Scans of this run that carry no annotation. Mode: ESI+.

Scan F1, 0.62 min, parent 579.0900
m/z, Intensität (%)
206.9867, 13.7
248.9936, 21.7
261.9994, 13.1
268.0049, 13.3
268.0216, 23.2
274.0271, 15.9
276.0341, 12.8
406.0601, 30.6
450.0612, 100.0
451.0639, 26.8

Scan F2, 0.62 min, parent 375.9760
m/z, Intensität (%)
128.0328, 46.0
157.9953, 37.8
235.9664, 30.3
247.0440, 64.2
262.0021, 31.4
271.0543, 100.0
272.0565, 43.3
315.0476, 55.5
335.1687, 40.8
343.0322, 37.6

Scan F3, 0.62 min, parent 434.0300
m/z, Intensität (%)
183.9831, 33.8
211.9721, 28.2
229.9842, 71.3
268.0182, 22.0
273.0083, 34.3
274.0228, 25.4
275.0307, 44.2
330.0059, 22.9
376.0133, 100.0
377.0156, 24.5

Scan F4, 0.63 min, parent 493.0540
m/z, Intensität (%)
112.9572, 13.7
151.0098, 7.6
155.9742, 5.8
165.9947, 7.8
268.0137, 100.0
269.0164, 19.3
285.1022, 5.8
286.0252, 10.5
303.0029, 8.5
312.0064, 29.9

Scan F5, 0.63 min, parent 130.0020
m/z, Intensität (%)
112.0397, 100.0
113.0410, 7.3
116.0515, 3.6

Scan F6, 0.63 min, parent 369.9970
m/z, Intensität (%)
194.9743, 71.4
212.9823, 100.0
312.9980, 67.7
324.0235, 52.0
324.0378, 60.1
325.0297, 86.6
329.0250, 55.0
335.0244, 69.3
352.0288, 95.3
355.0746, 70.6

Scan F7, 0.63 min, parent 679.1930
m/z, Intensität (%)
136.0639, 26.1
239.0601, 21.0
257.0683, 4.2
268.0247, 4.6
268.0974, 11.3
268.1115, 6.7
283.0516, 100.0
284.0521, 12.7
421.1074, 24.4
422.1058, 8.4

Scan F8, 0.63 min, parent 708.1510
m/z, Intensität (%)
136.0606, 15.6
248.9948, 10.8
268.0141, 100.0
268.1028, 11.7
269.0181, 9.9
312.0032, 50.9
313.0078, 9.5
406.0667, 12.6
450.0570, 93.0
451.0624, 15.9

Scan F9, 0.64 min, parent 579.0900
m/z, Intensität (%)
136.0620, 18.1
167.0027, 13.5
248.9966, 32.8
275.0357, 23.9
312.0020, 25.9
317.0470, 15.5
375.0291, 10.1
406.0716, 12.6
450.0540, 100.0
451.0604, 26.0

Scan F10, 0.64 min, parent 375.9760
m/z, Intensität (%)
219.9733, 48.9
235.9604, 47.2
247.0471, 95.9
252.0205, 44.3
271.0618, 66.0
315.0560, 43.6
330.0074, 100.0
330.9996, 46.8
335.1668, 38.7
358.0032, 57.5

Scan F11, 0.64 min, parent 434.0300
m/z, Intensität (%)
183.9827, 25.4
211.9763, 13.7
229.9871, 54.8
273.0067, 11.9
330.0049, 9.8
347.0071, 22.4
358.0013, 17.1
376.0131, 100.0
376.9975, 11.0
377.0150, 20.0

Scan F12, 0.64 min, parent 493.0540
m/z, Intensität (%)
112.9560, 11.7
155.9737, 10.1
268.0128, 100.0
269.0070, 12.8
269.0202, 12.4
272.9707, 10.3
290.9710, 14.5
312.0023, 30.9
431.0303, 16.8
460.0597, 8.9

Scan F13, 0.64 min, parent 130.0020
m/z, Intensität (%)
104.0520, 6.7
110.9772, 4.1
112.0393, 100.0
113.0450, 10.1

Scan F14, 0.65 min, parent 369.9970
m/z, Intensität (%)
212.9830, 100.0
289.0192, 92.4
307.0277, 60.9
312.9971, 64.1
323.0184, 66.0
324.0255, 79.4
324.0410, 60.0
325.0355, 66.6
352.0212, 69.1
353.0300, 59.3

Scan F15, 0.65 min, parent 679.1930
m/z, Intensität (%)
136.0625, 31.8
239.0664, 22.7
268.1014, 33.4
283.0328, 38.9
283.0531, 100.0
421.0930, 27.1
460.4463, 26.7
501.9139, 25.6
504.0152, 37.7
539.3937, 42.5

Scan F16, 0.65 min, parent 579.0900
m/z, Intensität (%)
138.9714, 38.9
162.0506, 34.4
176.0453, 33.4
216.9574, 29.5
248.9957, 37.6
302.9978, 29.7
337.0230, 31.8
362.9804, 40.3
406.0615, 30.8
450.0616, 100.0

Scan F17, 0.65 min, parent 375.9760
m/z, Intensität (%)
235.9618, 24.0
247.0475, 22.8
271.0523, 19.5
302.0118, 32.0
315.0525, 18.0
330.0077, 100.0
330.9903, 19.0
335.1693, 18.6
358.0035, 36.6
370.0321, 39.9

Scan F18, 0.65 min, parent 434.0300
m/z, Intensität (%)
183.9816, 22.2
211.9753, 19.5
229.9866, 43.7
273.0053, 18.8
330.0079, 21.1
347.0086, 27.0
357.9970, 11.6
373.0248, 17.0
376.0125, 100.0
377.0126, 17.6

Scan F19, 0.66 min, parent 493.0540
m/z, Intensität (%)
127.9851, 42.3
151.0096, 39.5
268.0135, 100.0
290.9756, 47.3
311.9994, 68.5
332.9973, 43.8
335.1689, 43.8
373.9979, 46.6
431.0241, 47.3
441.9529, 43.0

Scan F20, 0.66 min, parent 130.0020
m/z, Intensität (%)
87.9979, 3.6
104.0453, 3.7
104.0554, 3.4
106.0636, 3.3
107.0448, 4.7
112.0389, 100.0
112.0481, 14.0
113.0412, 22.0
113.9592, 3.0
115.0107, 12.1

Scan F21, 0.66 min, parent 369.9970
m/z, Intensität (%)
194.9721, 31.7
212.9843, 45.7
278.0217, 33.0
289.0162, 78.4
307.0271, 63.9
317.0092, 37.9
324.0304, 100.0
335.0193, 38.2
352.0239, 49.3
353.0296, 45.8

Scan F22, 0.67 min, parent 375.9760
m/z, Intensität (%)
194.9695, 13.3
235.9628, 28.8
298.0378, 12.4
298.0695, 12.4
302.0096, 12.2
329.0256, 10.7
330.0008, 100.0
336.1665, 12.6
357.9923, 11.5
358.0077, 18.1

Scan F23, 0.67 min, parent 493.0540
m/z, Intensität (%)
162.0538, 54.3
244.9816, 44.3
272.9739, 35.8
290.9761, 88.8
332.9967, 65.7
346.0056, 35.8
372.0150, 42.7
373.9981, 100.0
434.0295, 42.5
441.8080, 34.9

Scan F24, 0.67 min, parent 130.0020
m/z, Intensität (%)
90.0487, 3.1
104.0535, 7.3
105.0393, 3.5
105.0562, 10.7
112.0405, 100.0
113.0414, 15.4
115.0129, 5.1
116.0490, 32.3
116.0571, 6.1
117.0538, 10.8

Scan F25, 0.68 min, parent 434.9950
m/z, Intensität (%)
183.9819, 25.6
211.9767, 21.3
229.9874, 66.8
273.0022, 20.9
330.0066, 22.6
347.0081, 29.2
358.0013, 15.5
373.0254, 14.1
376.0113, 100.0
377.0121, 24.8

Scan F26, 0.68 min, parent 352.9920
m/z, Intensität (%)
162.0574, 33.9
180.0890, 35.8
193.9646, 31.5
194.9746, 100.0
212.9860, 34.0
222.0966, 78.5
279.0241, 44.9
289.0166, 91.7
317.0053, 30.2
335.0203, 30.1

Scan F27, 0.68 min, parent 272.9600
m/z, Intensität (%)
166.9768, 62.2
191.0311, 86.2
193.9668, 89.9
194.9724, 100.0
208.0050, 59.6
227.0004, 56.2
234.9922, 68.0
235.9953, 43.1
236.0091, 52.9
258.9868, 35.6

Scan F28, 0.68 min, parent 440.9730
m/z, Intensität (%)
233.9848, 12.9
235.9607, 12.9
268.0133, 14.9
277.9763, 100.0
278.9736, 13.3
285.0982, 15.5
351.0041, 11.1
352.9896, 30.4
380.9849, 11.5
387.9647, 12.0

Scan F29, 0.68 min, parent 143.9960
m/z, Intensität (%)
89.0403, 29.3
90.0436, 11.5
91.0498, 14.6
103.9556, 16.9
116.0394, 35.2
116.0504, 100.0
117.0466, 20.9
118.0697, 9.4
128.9831, 14.8
130.0136, 17.0

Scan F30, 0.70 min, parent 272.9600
m/z, Intensität (%)
191.0336, 62.9
193.9663, 76.8
194.9729, 100.0
211.9729, 30.2
212.9862, 39.4
226.9993, 43.9
229.0298, 21.1
233.9814, 28.3
234.9958, 54.0
236.0004, 73.2

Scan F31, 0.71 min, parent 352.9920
m/z, Intensität (%)
162.0567, 75.2
181.0288, 37.0
190.0317, 69.3
222.0975, 100.0
268.0059, 40.1
277.9789, 86.7
279.0257, 32.0
289.0145, 50.5
307.0343, 47.5
308.0253, 40.3

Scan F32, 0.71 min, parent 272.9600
m/z, Intensität (%)
191.0337, 100.0
192.0382, 14.4
193.0058, 20.6
193.9597, 24.9
193.9753, 18.3
194.9737, 37.9
212.9796, 25.7
227.0014, 15.4
234.9920, 21.5
235.9951, 24.6

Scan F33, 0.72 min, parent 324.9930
m/z, Intensität (%)
141.9959, 6.6
208.9959, 6.3
261.0198, 7.4
277.9766, 9.2
279.0001, 13.8
279.0234, 9.3
284.0184, 10.8
284.0353, 6.9
285.1018, 100.0
286.1080, 15.8

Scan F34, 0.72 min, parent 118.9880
m/z, Intensität (%)
59.0740, 36.4
91.0538, 47.8
92.0251, 100.0
102.0128, 25.4
103.0488, 46.0
110.0601, 58.8

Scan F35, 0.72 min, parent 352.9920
m/z, Intensität (%)
128.9661, 44.5
162.0534, 33.6
181.0336, 50.4
222.0970, 100.0
263.0200, 32.4
277.9774, 55.9
289.0195, 53.0
290.9928, 32.2
307.0274, 54.0
313.0244, 27.2

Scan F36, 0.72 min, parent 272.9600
m/z, Intensität (%)
141.9919, 9.3
185.9854, 8.3
186.9917, 9.5
191.0338, 100.0
192.0349, 7.9
193.9630, 11.5
200.0029, 8.2
229.0347, 6.0
234.9943, 9.6
235.9957, 15.0

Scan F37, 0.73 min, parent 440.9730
m/z, Intensität (%)
235.9673, 43.5
245.0019, 44.8
277.9722, 100.0
298.0184, 49.9
319.9860, 69.7
332.9639, 63.4
360.0222, 56.1
361.9728, 53.5
377.0129, 57.8
399.9836, 44.9

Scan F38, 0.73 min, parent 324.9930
m/z, Intensität (%)
141.9959, 7.3
210.9619, 8.8
243.0205, 14.8
246.8644, 12.5
279.0036, 43.0
279.0206, 15.0
284.0138, 9.8
284.1016, 15.1
285.1015, 100.0
286.1040, 12.9

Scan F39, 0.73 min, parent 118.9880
m/z, Intensität (%)
64.0340, 37.9
92.0223, 100.0
117.0718, 100.0

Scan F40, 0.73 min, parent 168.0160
m/z, Intensität (%)
96.0455, 67.1
96.9617, 100.0
111.9847, 21.1
127.9794, 17.4
128.9490, 49.9
130.9654, 18.3
150.0540, 32.0
150.0808, 18.5
153.0021, 17.7
153.0379, 17.4

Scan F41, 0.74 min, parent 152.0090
m/z, Intensität (%)
72.9378, 44.0
81.0409, 10.1
110.0337, 18.6
111.0382, 8.7
113.9646, 84.8
114.9590, 9.4
135.0299, 100.0
136.0165, 14.5
136.0329, 9.1
137.0110, 8.5

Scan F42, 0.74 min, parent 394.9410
m/z, Intensität (%)
210.9622, 24.1
278.0979, 22.6
293.0242, 52.9
321.0134, 100.0
326.0147, 26.6
330.9984, 23.8
333.0174, 28.2
377.0028, 62.8
377.1648, 22.6
377.1837, 26.3

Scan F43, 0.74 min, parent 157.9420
m/z, Intensität (%)
97.9665, 13.2
99.0347, 6.5
100.0604, 6.8
106.0674, 8.1
113.9683, 6.7
115.0057, 32.1
119.0347, 9.0
134.0622, 23.4
140.0383, 6.4
144.0445, 100.0

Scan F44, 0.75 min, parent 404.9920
m/z, Intensität (%)
249.9977, 39.4
253.0135, 30.4
259.9752, 37.5
271.0034, 32.1
275.0106, 87.1
303.0005, 88.4
321.0188, 100.0
322.0207, 80.8
346.0132, 39.9
388.0673, 31.4

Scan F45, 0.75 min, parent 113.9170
m/z, Intensität (%)
87.9949, 100.0
90.0417, 18.1

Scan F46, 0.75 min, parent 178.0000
m/z, Intensität (%)
95.9700, 29.0
96.9631, 19.6
98.9574, 18.5
98.9648, 40.1
108.0461, 19.7
137.9600, 17.5
137.9910, 19.7
140.9877, 95.2
150.0547, 100.0
160.0367, 65.8

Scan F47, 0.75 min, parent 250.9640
m/z, Intensität (%)
136.0609, 100.0
141.9923, 23.4
166.9692, 35.0
168.9936, 50.5
186.1330, 24.5
192.9913, 30.4
209.0470, 30.4
212.0002, 68.5
212.9756, 36.3
214.0082, 28.5

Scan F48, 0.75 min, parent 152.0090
m/z, Intensität (%)
72.9373, 30.3
81.0568, 4.8
86.9545, 4.9
93.0076, 4.9
110.0369, 15.4
113.9642, 64.7
135.0312, 100.0
136.0155, 30.7
136.0347, 15.7
137.0737, 4.8

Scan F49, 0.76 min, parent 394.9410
m/z, Intensität (%)
293.0198, 58.0
293.9210, 50.8
321.0140, 67.9
321.0271, 88.0
333.9871, 53.1
349.0110, 46.9
355.9972, 56.7
376.0181, 54.1
377.0142, 66.5
377.1732, 100.0

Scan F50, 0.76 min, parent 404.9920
m/z, Intensität (%)
275.0063, 46.4
277.9947, 29.2
281.9116, 28.8
303.0056, 38.3
306.0430, 24.1
307.9425, 27.6
321.0171, 38.5
322.0204, 100.0
349.0046, 44.1
363.0103, 28.0

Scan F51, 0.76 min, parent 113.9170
m/z, Intensität (%)
87.9928, 100.0
95.0290, 52.6

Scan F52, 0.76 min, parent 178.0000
m/z, Intensität (%)
95.9730, 16.7
96.9611, 22.1
98.9597, 28.7
132.0458, 17.3
140.9864, 100.0
160.0366, 35.2
160.9521, 25.0
162.0358, 10.5
162.0777, 12.2
163.0628, 14.5

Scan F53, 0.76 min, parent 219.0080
m/z, Intensität (%)
140.9652, 56.0
140.9862, 48.4
141.0095, 100.0
159.0149, 38.3
180.9769, 33.6
184.9714, 40.6
191.0359, 51.9
201.0478, 75.2
202.0367, 43.0
203.0975, 28.2

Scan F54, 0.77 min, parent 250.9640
m/z, Intensität (%)
84.9564, 25.9
136.0600, 100.0
136.0693, 43.6
164.9886, 20.7
165.9595, 39.2
166.9855, 23.1
182.9743, 23.3
211.9958, 56.9
213.0068, 40.2
214.0195, 21.9

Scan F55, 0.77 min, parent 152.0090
m/z, Intensität (%)
72.9393, 22.2
110.0343, 12.6
113.9646, 78.8
133.0789, 3.9
134.0468, 5.5
135.0308, 100.0
136.0147, 11.0
136.0282, 4.3
136.0412, 19.1
137.0444, 4.8

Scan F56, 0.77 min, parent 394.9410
m/z, Intensität (%)
170.9708, 32.5
264.9861, 47.3
277.0252, 28.6
321.0063, 60.1
321.0228, 51.3
348.0352, 31.3
349.0087, 30.4
352.0201, 63.2
377.0072, 68.1
377.1661, 100.0

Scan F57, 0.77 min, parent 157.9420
m/z, Intensität (%)
87.9936, 42.3
97.9677, 23.3
113.9652, 25.0
115.0061, 100.0
117.0039, 38.9
119.0343, 93.5
133.0749, 70.8
133.9446, 29.6
142.9048, 22.1
144.0402, 37.1

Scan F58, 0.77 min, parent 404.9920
m/z, Intensität (%)
274.0131, 32.6
301.0187, 28.0
318.9813, 50.1
321.0183, 100.0
322.0230, 54.7
323.0236, 31.5
348.9991, 30.2
364.9936, 29.4
367.0226, 47.9
391.0290, 60.3

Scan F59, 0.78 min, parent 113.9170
m/z, Intensität (%)
72.9392, 26.0
87.9926, 100.0

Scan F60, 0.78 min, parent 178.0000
m/z, Intensität (%)
95.9751, 57.1
96.9642, 58.4
98.9608, 44.9
132.0475, 50.9
139.9655, 46.3
139.9846, 65.5
140.9870, 100.0
160.0319, 47.4
160.0439, 68.9
160.9531, 54.5

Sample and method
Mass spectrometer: Xevo TQ MS
Sample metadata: run type: pooled QC
Title: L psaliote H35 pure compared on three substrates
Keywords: Hyperparasite fungi
Repository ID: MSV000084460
